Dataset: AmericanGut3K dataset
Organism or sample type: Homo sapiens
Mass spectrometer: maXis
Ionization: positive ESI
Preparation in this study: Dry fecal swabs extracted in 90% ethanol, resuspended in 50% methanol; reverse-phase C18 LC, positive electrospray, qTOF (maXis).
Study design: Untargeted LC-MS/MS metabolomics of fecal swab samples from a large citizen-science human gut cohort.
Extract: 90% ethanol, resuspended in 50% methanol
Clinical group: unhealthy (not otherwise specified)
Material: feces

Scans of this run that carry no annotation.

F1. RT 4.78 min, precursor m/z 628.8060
strong (>30%): 595.3492 470.2657 345.1815 596.3555 532.1726
medium (5-30%): 344.1727 471.2676 407.0941 343.1676 593.3332 271.1447 285.1599 534.1792 429.0986 597.3627 299.2611 346.1845 425.1063 594.3394 427.0966 363.1035 166.0883 365.0789 536.1782 409.0913 349.0733 367.0980 212.1353

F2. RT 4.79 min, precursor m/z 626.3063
strong (>30%): 623.0315 595.3491
medium (5-30%): 624.0341 596.3523 593.3336 345.1827 470.2644 622.0292
weak (<5%): 532.1807 471.2685 597.3558 299.2588 540.0074 534.1802 271.1468 346.1838 541.0070 407.0969 344.1714 246.9215 409.0975 476.9974 626.3064 591.3163 243.9403 247.9326 594.3350 393.9717

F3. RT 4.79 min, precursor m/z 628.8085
strong (>30%): 595.3467 345.1828 470.2666 532.1754 596.3530
medium (5-30%): 471.2686 346.1854 534.1797 409.0938 593.3392 536.1709 344.1736 425.1025 343.1752 407.0977 363.1039 472.2799 299.2557 472.1601 627.3041 365.1082 411.0957 597.3478 271.1404 535.1764 429.0987 533.1839 213.1409

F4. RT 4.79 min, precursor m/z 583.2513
strong (>30%): 583.2590 297.1217
medium (5-30%): 254.1486 298.1297 117.0939 197.1215 299.1375 251.1166 571.7705 207.0124 300.1400 451.4184 164.1058 209.1163 175.1106 177.1096 405.2214 444.5294 536.3751 123.0815 297.1827 343.3009 415.2593 440.0988 556.3035 204.0847 105.0725 195.1358

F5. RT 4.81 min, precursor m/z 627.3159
strong (>30%): 595.3476 345.1815 624.0374 470.2659 596.3602 285.1599 532.1769
medium (5-30%): 299.2537 343.1646 593.3397 534.1702 409.0960 471.2710 344.1696 363.0978 533.1896 594.3337 271.1484 407.0993 246.9217 178.0873 225.1420 291.0764 211.1226 286.1692 542.0137 166.0875 625.0353

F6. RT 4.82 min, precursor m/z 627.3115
strong (>30%): 595.3500 470.2636 345.1808 596.3494 624.0359
medium (5-30%): 532.1828 471.2700 534.1773 299.2635 344.1744 271.1437 346.1800 425.1035 407.0930 625.0315 536.1783 166.0855 363.1053 411.0943 427.1012 597.3629 285.1612 593.3336 429.1005 211.1219 594.3337 239.1550 365.0873

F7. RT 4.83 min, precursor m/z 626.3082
strong (>30%): 623.0314 595.3505
medium (5-30%): 624.0330 345.1809 470.2661 596.3517 532.1797 346.1889 166.0865 299.2582 534.1749 541.0081 622.0314 471.2703 425.1008
weak (<5%): 245.9386 247.9364 409.0927 243.9439 535.1750 597.3604 271.1399 476.9982 536.1689 626.3009 367.1003 225.1431 593.3300

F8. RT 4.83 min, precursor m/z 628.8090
strong (>30%): 595.3528 345.1831 470.2628 596.3545
medium (5-30%): 407.0937 532.1761 471.2657 425.1031 166.0876 536.1692 534.1789 346.1842 272.1536 365.0943 344.1748 409.0927 597.3617 271.1461 363.1048 533.1760 285.1610 211.1230 180.1029 367.0912 427.0970 429.1076 535.1776 343.1642

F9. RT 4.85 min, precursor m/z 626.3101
strong (>30%): 623.0337 595.3505
medium (5-30%): 624.0326 345.1817 470.2655 596.3597 471.2729 299.2597
weak (<5%): 532.1746 541.0063 245.9384 346.1895 166.0877 536.1811 290.9293 407.0958 597.3495 271.1467 535.1787 289.9476 533.1788 591.3117 478.9911 425.1084 534.1704 427.1051 476.9953 626.3104

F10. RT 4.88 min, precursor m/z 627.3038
strong (>30%): 595.3497 345.1819 470.2670 624.0366 596.3514
medium (5-30%): 532.1805 299.2567 407.0947 346.1898 536.1716 471.2712 534.1674 425.1021 166.0878 271.1455 535.1819 285.1576 597.3599 625.0410 427.1049 533.1824 409.0957 365.0869 279.2268 245.9390 180.1011 383.0891 627.3034

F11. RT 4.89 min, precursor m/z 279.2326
strong (>30%): 279.2351
medium (5-30%): 81.0717 95.0860 179.1401 147.1194 136.1236 181.1194 151.1472 165.1293 135.1178 217.0817 219.2107 163.1452 151.1173 161.1345 177.1277 80.0566 170.1222 111.0719 129.0721 138.1355 195.1434 97.1012 137.1333 226.0831 243.2222 160.1242 135.0785

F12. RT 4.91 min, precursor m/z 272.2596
strong (>30%): 272.2610
medium (5-30%): 104.0705
weak (<5%): 193.1117 231.0743 160.0745 167.9774 257.1943 177.9916 159.1155 165.1642 152.1062 254.2474

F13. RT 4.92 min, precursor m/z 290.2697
strong (>30%): 290.2718 242.2484
medium (5-30%): 243.2516 124.0858 247.8196 238.1229 210.0934 176.9272 215.0152
weak (<5%): 215.1657 124.1061 233.0568 288.2679 160.0386 187.1425 270.2074

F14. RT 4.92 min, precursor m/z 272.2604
strong (>30%): 272.2591
weak (<5%): 254.2468 104.0726 128.0566 255.7341 179.1406 259.9104 159.0680 250.0075 120.0797 227.1209 270.1704 253.2224

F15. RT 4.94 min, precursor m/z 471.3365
strong (>30%): 171.1387
medium (5-30%): 453.3058 172.1422 454.3192
weak (<5%): 89.0603 471.3325 177.1148 331.1790 133.0872

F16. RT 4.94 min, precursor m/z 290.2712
strong (>30%): 290.2690 242.2494
medium (5-30%): 198.0952 191.0881 227.2099 118.0898
weak (<5%): 124.0876 126.9491 271.0847 133.0839 201.1304 129.0688 186.1212 208.0858 200.1157 272.2536 216.0673 274.1736 148.1218 156.9977 250.9369

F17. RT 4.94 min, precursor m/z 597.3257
strong (>30%): 472.2424 597.3281 257.1657 285.1580 387.1982
medium (5-30%): 369.1861 258.1793 259.1428 270.8949 595.3322 240.9845 341.0532 194.1122 229.1638 233.1749 470.2326 418.5061 486.2637 582.8781 595.0771 379.9059 473.2377 120.0805 126.0954 185.9491 268.1567 155.0880 185.1528

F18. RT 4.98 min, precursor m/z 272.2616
strong (>30%): 272.2601
medium (5-30%): 245.1624 254.2489
weak (<5%): 187.0844 201.1006 230.1446 240.9599 202.1381 104.0697 120.0872 138.0944 85.0622 215.1242 227.1211 256.2699 188.1030 246.1668 108.0794 219.8741 172.0666 184.0744 86.0059 200.1078 177.1639 181.0919

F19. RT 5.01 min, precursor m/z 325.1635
strong (>30%): 325.1610 123.1154
medium (5-30%): 265.1406 323.1803 315.1792 310.0179 81.0682 125.0917 264.1679 84.0791
weak (<5%): 144.0673 243.1422 97.0656 139.0800 309.2862 85.0638 95.0834 98.9820 205.1186 300.9957 151.1135 175.0880 237.0947

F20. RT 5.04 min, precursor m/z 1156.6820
strong (>30%): 1156.6826 425.2413 538.3240
medium (5-30%): 669.4127 945.5324 858.5007 212.1653 232.0938 601.3550 443.2530 670.4110 556.3224 214.0845 338.2121 557.3397 946.5268 256.1686 488.2823 840.4694 909.5206 908.5181 353.1761 184.1727 470.2659 715.4720 1138.6760 426.2476 281.1921

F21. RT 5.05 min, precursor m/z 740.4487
strong (>30%): 740.4434
medium (5-30%): 522.8183 737.9399 197.1369 124.0754 582.2975 667.9769
weak (<5%): 443.2692 605.3658 343.1281 594.2935 494.2746 195.0666 431.2437 595.3256 235.1521 361.7119 499.8215 120.0806 211.1396 238.1538 381.6884 173.1537 221.1214 357.2808 431.5282 539.2891 556.7900

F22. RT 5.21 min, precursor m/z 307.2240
strong (>30%): 307.2278
medium (5-30%): 305.1667 185.1220 294.9347 143.9766 207.9766 233.1515 95.0837
weak (<5%): 305.0990 98.9775 235.1994 245.0220

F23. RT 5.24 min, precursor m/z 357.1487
strong (>30%): 357.1490
medium (5-30%): 154.0338 355.1684 355.2422 85.0504 223.1782 347.0945 322.2455 339.0945 149.1336 119.0850 161.9635 157.0341 308.2871 143.1054 297.1832 278.0039 331.1871 339.2295 137.0898 235.1667 283.1667 137.1328 141.0889 265.1036 225.1098 264.2771 297.0731

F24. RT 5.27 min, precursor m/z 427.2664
strong (>30%): 285.2436
medium (5-30%): 286.2449 365.2126 408.2462 216.0592 409.2548 254.2490
weak (<5%): 198.0530 427.2660 411.2948 406.0742 95.0899 215.1450 309.2013 147.1153 392.6826 380.3018 149.1310 215.1804 380.8799 425.1990 198.1371 344.2179 243.1688 285.1788 123.1151 252.0463 165.1667

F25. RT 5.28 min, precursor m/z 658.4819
strong (>30%): 117.0914 175.1338 233.1754 291.2162
medium (5-30%): 176.1421 349.2624 358.1585 135.1026 501.3032 655.2557 343.1381 616.0246 118.0951 343.1205 408.3024 309.2275 310.2336 581.8353 137.0037 357.1255 81.0361 199.1485 99.0611 410.4413 129.1053 151.0734 193.1450 379.2407

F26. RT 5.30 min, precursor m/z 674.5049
strong (>30%): 674.5111
medium (5-30%): 175.1328 103.0754 117.0927 657.4739 131.0716 291.2141 348.9983 658.4905 505.3333 217.1320 157.1086 625.8123 115.0786 538.5413 357.1460 619.1236 359.1354 672.4478 149.0827 149.0974 272.1472 233.1708 422.0481 517.3014 564.2262 85.0695 435.3097

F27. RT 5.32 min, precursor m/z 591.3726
strong (>30%): 591.3719
medium (5-30%): 545.3751 470.2675 471.9607 589.3989 257.1147 589.3562
weak (<5%): 398.2635 587.0707 277.2148 546.3818 127.0389 566.3525 144.0815 311.2575 527.3460 235.1529 387.1599 177.1726 193.1273 229.1547 303.1886 371.1810 541.2167 97.0684 520.3598 184.1188 579.3398

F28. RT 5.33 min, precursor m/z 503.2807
strong (>30%): 503.2848
medium (5-30%): 457.2786 458.2750 501.3155 247.1689 243.2273 382.2898 421.7048 466.2494 251.0753 88.0375 341.1808 440.1565
weak (<5%): 209.1541 405.2672 229.1773 339.2656 456.2058 81.0720 107.0866 353.1469 423.2497 474.0874 233.1534 187.1533 372.2438 177.0929 427.2320

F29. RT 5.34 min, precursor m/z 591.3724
strong (>30%): 591.3724
medium (5-30%): 546.3644 589.3531 475.2324 302.1573 299.0758 285.1423 427.7595 142.9362 413.9767 433.2479 136.0722 397.1757 103.0408 161.1377 380.3129 429.2920 466.2065 553.0049 589.4161 467.3700 533.3223
weak (<5%): 566.2129 584.8006 179.0754 235.8129 265.1590 415.2034

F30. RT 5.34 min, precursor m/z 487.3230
strong (>30%): 487.3232 437.1958
medium (5-30%): 419.1801 485.3095 444.1544 300.2616 403.1353 247.1669 440.2017 313.2751 173.0199 399.0911 254.9873 413.2568 215.1709 148.9913 442.1647 446.2675 314.1626 426.1255 442.2177 445.2784 293.1490 342.0271 447.3336 175.1132 175.1476 266.1471

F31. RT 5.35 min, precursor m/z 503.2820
strong (>30%): 503.2821
medium (5-30%): 457.2737 501.3031 311.2572
weak (<5%): 399.2345 500.2619 501.2373 153.0942 440.1611 449.1109 87.0462 369.2987 118.0807 205.9986 362.2220 389.0251 229.1624 435.1466 232.0903 344.2151 415.2312 262.1954 285.1299 391.2925 397.1176 445.1336 340.2372 482.1852

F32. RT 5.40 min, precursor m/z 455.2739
strong (>30%): 155.0113 455.2784 229.0475 282.2827 98.9840
medium (5-30%): 405.1685 357.2842 173.0271 311.2622 406.1732 357.1421 453.2929 295.2720 283.2758 452.3038 453.1151 358.1547 389.1394 433.3190 268.2135 125.1289 152.1489 249.1153 452.2796 109.1037 371.1584 385.2809 151.0526

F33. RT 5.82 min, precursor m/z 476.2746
strong (>30%): 476.2790 433.2298 313.2743
medium (5-30%): 434.2331 415.2292 353.2627 416.2228 85.1036 254.1264 360.2422 314.2797 247.9286 189.0390 446.9852 205.1179 297.2233 335.2522 313.1845 277.1843 467.7924 473.2766 192.1492 336.2672 372.9338
weak (<5%): 192.1771 292.0341 411.1732 436.8248

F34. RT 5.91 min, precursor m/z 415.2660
strong (>30%): 415.2680
medium (5-30%): 177.1669
weak (<5%): 115.0860 119.0898 93.0683 357.2252 215.1545 413.3006 273.0512 275.1173 357.2588 145.0677 133.0992 161.0955 252.1415 397.3417 177.9248 397.3092 147.0810 99.0802 136.1202 175.1378 305.2012 341.2310 135.0804 109.1046 129.1002 235.1662

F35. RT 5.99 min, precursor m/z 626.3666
strong (>30%): 623.0308
medium (5-30%): 624.0334 626.3656 286.0703 623.3035 622.0283 534.3175 245.9392 624.3055
weak (<5%): 541.0197 287.9464 292.3015 540.0060 269.9342 559.0193 622.9465 456.9896 243.9396 478.9937 246.9205 287.0703 229.9246 503.2672 210.9191 254.9297 207.0066

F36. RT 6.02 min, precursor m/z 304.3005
strong (>30%): 304.3019
medium (5-30%): 212.2387 91.0544 302.3025
weak (<5%): 268.1519 212.1252 110.1050 241.2716 149.1351 151.0935 205.0103 284.2861 251.2006 213.9559 213.2339 240.2278 300.9736 183.0981

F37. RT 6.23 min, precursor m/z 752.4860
strong (>30%): 752.4854 749.9534
medium (5-30%): 749.4498 750.4537 133.0868 750.9548
weak (<5%): 177.1131 89.0604 551.3033 227.2023 243.1505 221.1394 265.1654 291.2288 124.0813 87.0431 247.2032

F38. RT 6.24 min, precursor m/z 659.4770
strong (>30%): 227.2016
medium (5-30%): 659.4786 228.2048 133.0858 89.0599 641.4482 177.1134
weak (<5%): 642.4497 291.2339 221.1393 463.2497

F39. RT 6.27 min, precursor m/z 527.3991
strong (>30%): 227.2013
medium (5-30%): 509.3684 228.2048 527.3984
weak (<5%): 133.0866 89.0599 510.3716 177.1123

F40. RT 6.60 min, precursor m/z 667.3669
strong (>30%): 667.3723
medium (5-30%): 665.3933 547.3266 607.3445 253.2168 487.2985 605.3824 664.3749 133.0869 608.3441 177.1111 427.2829 187.1471 665.3336 222.1378
weak (<5%): 209.1956 131.0831 251.2114 355.2645 383.1942 447.7699 321.2371 329.0236 605.3143 345.2834 488.2996 258.7597 90.0633

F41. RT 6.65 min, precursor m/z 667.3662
strong (>30%): 667.3672 665.3855 607.3411
medium (5-30%): 487.3069 547.3206 133.0874 427.2761 608.3575 177.1108 603.3597 488.3001 548.3200 121.1041 665.4699 229.2015 664.4730 227.2035 117.0740
weak (<5%): 485.3179 663.4608 261.2256 484.3113 545.3275 371.1889 175.1494 367.2603 664.4035 605.3597

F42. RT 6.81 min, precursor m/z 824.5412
strong (>30%): 824.5432
weak (<5%): 595.3339 255.2319 596.3339 821.5242 256.2340 820.5975 463.2841 133.0860 257.2397 763.3815 409.3123 822.6123 822.5244 765.4565 821.5674 247.2078 485.3156 149.1311

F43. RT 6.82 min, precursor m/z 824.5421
strong (>30%): 824.5430
weak (<5%): 255.2271 133.0898 820.5949 821.5067 256.2361 131.0840 822.5167 821.5839 237.1536 822.6334 596.3372 645.4091 767.4639 822.5782 822.8279

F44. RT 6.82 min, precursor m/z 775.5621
strong (>30%): 255.2326
medium (5-30%): 775.5627 256.2346 133.0861 757.5325 89.0610
weak (<5%): 551.3145 758.5432

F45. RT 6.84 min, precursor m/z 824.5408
strong (>30%): 824.5436
medium (5-30%): 763.4019 595.3351 131.0847 256.2385
weak (<5%): 821.5412 163.1474 463.2763 221.1466 171.1147 255.2350 786.5055 765.3915 247.2046 821.4785 821.5876 89.0599 821.0145 795.4515 771.4661 230.1408 273.1536 298.1743 147.1233 228.1832 451.2328 820.5865 161.1303

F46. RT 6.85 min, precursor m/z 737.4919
strong (>30%): 735.4874
medium (5-30%): 737.4938

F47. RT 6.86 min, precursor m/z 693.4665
strong (>30%): 691.4602
medium (5-30%): 693.4677

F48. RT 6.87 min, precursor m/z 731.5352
strong (>30%): 255.2330
medium (5-30%): 731.5360 256.2367 133.0874 713.5041 89.0604
weak (<5%): 177.1108 311.2737 671.3920 714.5051 551.3550 431.3219 611.3767

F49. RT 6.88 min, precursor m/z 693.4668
strong (>30%): 691.4602
medium (5-30%): 693.4677

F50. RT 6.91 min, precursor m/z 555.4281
strong (>30%): 255.2327
medium (5-30%): 256.2368 537.3988 555.4299 538.4038
weak (<5%): 133.0851 89.0590 553.3315 539.4128 257.2408

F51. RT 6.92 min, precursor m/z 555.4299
strong (>30%): 255.2329
medium (5-30%): 537.3996 256.2357 555.4293 538.4031
weak (<5%): 553.3366 133.0844 89.0599
